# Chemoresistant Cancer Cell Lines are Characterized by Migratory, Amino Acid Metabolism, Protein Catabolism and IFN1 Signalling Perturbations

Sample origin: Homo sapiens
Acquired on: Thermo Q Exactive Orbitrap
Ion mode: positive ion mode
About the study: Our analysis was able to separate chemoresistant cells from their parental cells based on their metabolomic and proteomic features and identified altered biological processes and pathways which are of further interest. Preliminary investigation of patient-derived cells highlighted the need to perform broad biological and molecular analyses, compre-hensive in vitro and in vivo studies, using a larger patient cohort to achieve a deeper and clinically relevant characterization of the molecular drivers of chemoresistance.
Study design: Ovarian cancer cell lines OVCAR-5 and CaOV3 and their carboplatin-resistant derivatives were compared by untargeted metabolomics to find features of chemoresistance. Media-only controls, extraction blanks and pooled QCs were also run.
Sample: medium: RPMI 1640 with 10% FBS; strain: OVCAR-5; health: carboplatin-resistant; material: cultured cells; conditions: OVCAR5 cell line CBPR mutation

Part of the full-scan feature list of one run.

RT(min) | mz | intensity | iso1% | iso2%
9.57 | 162.0761 | 4.0e6 | - | -
9.58 | 105.9537 | 1.2e7 | - | -
9.65 | 377.1739 | 6.0e6 | - | -
9.65 | 144.0657 | 5.2e6 | - | -
9.66 | 166.0863 | 3.9e8 | 10 | 1
9.66 | 120.0809 | 8.7e7 | 9 | -
9.66 | 190.0710 | 1.5e7 | - | -
9.71 | 176.1135 | 5.0e7 | - | -
9.71 | 129.1047 | 1.0e7 | - | -
9.72 | 130.1591 | 1.2e7 | 11 | -
9.92 | 86.0964 | 5.2e6 | - | -
9.95 | 171.1129 | 8.2e6 | - | -
10.12 | 219.0974 | 3.8e6 | - | -
10.12 | 221.0920 | 3.8e6 | - | -
10.21 | 132.0824 | 6.7e6 | - | -
10.22 | 115.0867 | 2.0e7 | 7 | -
10.24 | 204.1231 | 1.8e8 | - | -
10.24 | 133.0993 | 4.2e6 | - | -
10.24 | 132.0882 | 4.0e6 | - | -
10.24 | 173.1284 | 3.8e6 | - | -
10.25 | 132.1123 | 8.0e6 | - | -
10.25 | 132.1223 | 4.4e6 | - | -
10.25 | 132.1424 | 3.7e6 | - | -
10.28 | 132.1019 | 1.3e9 | 7 | -
10.28 | 139.1191 | 9.6e7 | - | -
10.28 | 261.1443 | 2.5e7 | 12 | -
10.28 | 205.1266 | 1.8e7 | - | -
10.28 | 92.1104 | 6.0e6 | - | -
10.31 | 87.0999 | 4.1e6 | - | -
10.34 | 209.0921 | 1.1e7 | 12 | -
10.34 | 132.0849 | 4.1e6 | - | -
10.42 | 130.0631 | 3.7e6 | - | -
10.45 | 130.0500 | 7.1e8 | 6 | 1
10.45 | 259.0923 | 2.3e8 | 12 | 1
10.46 | 171.0765 | 1.3e7 | 12 | -
10.46 | 281.0742 | 6.7e6 | 15 | -
10.46 | 797.2435 | 5.2e6 | 41 | 13
10.53 | 162.0761 | 3.4e7 | 6 | -
10.53 | 152.0319 | 1.1e7 | - | -
10.60 | 239.1059 | 1.4e7 | 10 | -
10.60 | 130.0863 | 8.5e6 | 8 | -
10.71 | 343.1894 | 1.1e7 | - | -
10.71 | 214.0908 | 1.0e7 | 9 | -
10.71 | 132.0843 | 7.6e6 | - | -
10.71 | 212.0596 | 3.7e6 | - | -
10.72 | 118.0716 | 5.5e6 | - | -
10.72 | 118.0986 | 4.8e6 | - | -
10.75 | 86.0965 | 5.8e7 | - | -
10.75 | 132.1124 | 7.6e6 | - | -
10.75 | 132.0939 | 6.3e6 | - | -
10.77 | 118.0951 | 6.7e6 | - | -
10.77 | 118.0933 | 4.3e6 | - | -
10.77 | 343.1548 | 4.0e6 | 22 | -
10.77 | 119.0836 | 3.7e6 | - | -
10.78 | 132.1154 | 4.7e6 | - | -
10.80 | 118.0863 | 8.3e8 | 5 | -
10.81 | 132.0884 | 4.1e6 | - | -
10.83 | 132.1200 | 7.9e6 | - | -
10.83 | 118.1014 | 7.5e6 | - | -
10.83 | 132.0820 | 5.8e6 | - | -
10.83 | 118.0696 | 5.7e6 | - | -
10.84 | 221.0345 | 6.4e6 | - | -
10.90 | 121.0721 | 3.8e7 | 2 | -
10.90 | 180.1156 | 4.0e6 | - | -
10.99 | 189.0735 | 4.2e6 | - | -
11.06 | 148.0605 | 1.2e7 | 6 | -
11.06 | 119.0552 | 1.2e7 | - | -
11.09 | 253.0065 | 2.7e7 | 8 | 47
11.09 | 211.9800 | 7.6e6 | - | -
11.10 | 150.0584 | 3.9e8 | 5 | 5
11.10 | 133.0318 | 5.5e7 | 5 | 5
11.10 | 411.7800 | 5.0e6 | - | -
11.10 | 224.1281 | 4.4e6 | - | -
11.12 | 156.0721 | 2.7e7 | - | -
11.12 | 104.0530 | 9.1e6 | 6 | -
11.12 | 361.1458 | 7.5e6 | 18 | 11
11.12 | 228.0979 | 4.3e6 | - | -
11.27 | 250.0509 | 4.1e6 | - | -
11.28 | 234.0770 | 2.9e7 | - | -
11.33 | 188.0707 | 1.6e7 | - | -
11.33 | 204.1342 | 7.4e6 | - | -
11.33 | 206.1008 | 5.1e6 | 8 | -
11.36 | 218.1281 | 2.8e7 | - | -
11.36 | 200.1046 | 8.3e6 | - | -
11.37 | 205.0972 | 3.9e7 | - | -
11.39 | 204.0868 | 4.1e6 | - | -
11.42 | 192.1384 | 1.3e7 | 14 | -
11.71 | 147.0652 | 5.1e6 | - | -
11.74 | 148.0969 | 2.4e7 | 7 | -
11.80 | 104.0708 | 1.6e7 | 7 | -
11.83 | 129.0547 | 4.2e6 | - | -
11.84 | 182.0483 | 4.4e6 | - | -
11.87 | 267.0586 | 5.4e6 | 9 | -
11.92 | 130.0864 | 5.0e6 | - | -
12.10 | 118.0864 | 3.7e8 | 6 | -
12.10 | 212.0951 | 2.8e8 | 7 | 4
12.13 | 124.1002 | 4.7e7 | - | -
12.13 | 133.0609 | 4.7e6 | - | -
12.15 | 329.1740 | 6.2e6 | 19 | -
12.16 | 189.1235 | 8.4e6 | 8 | -
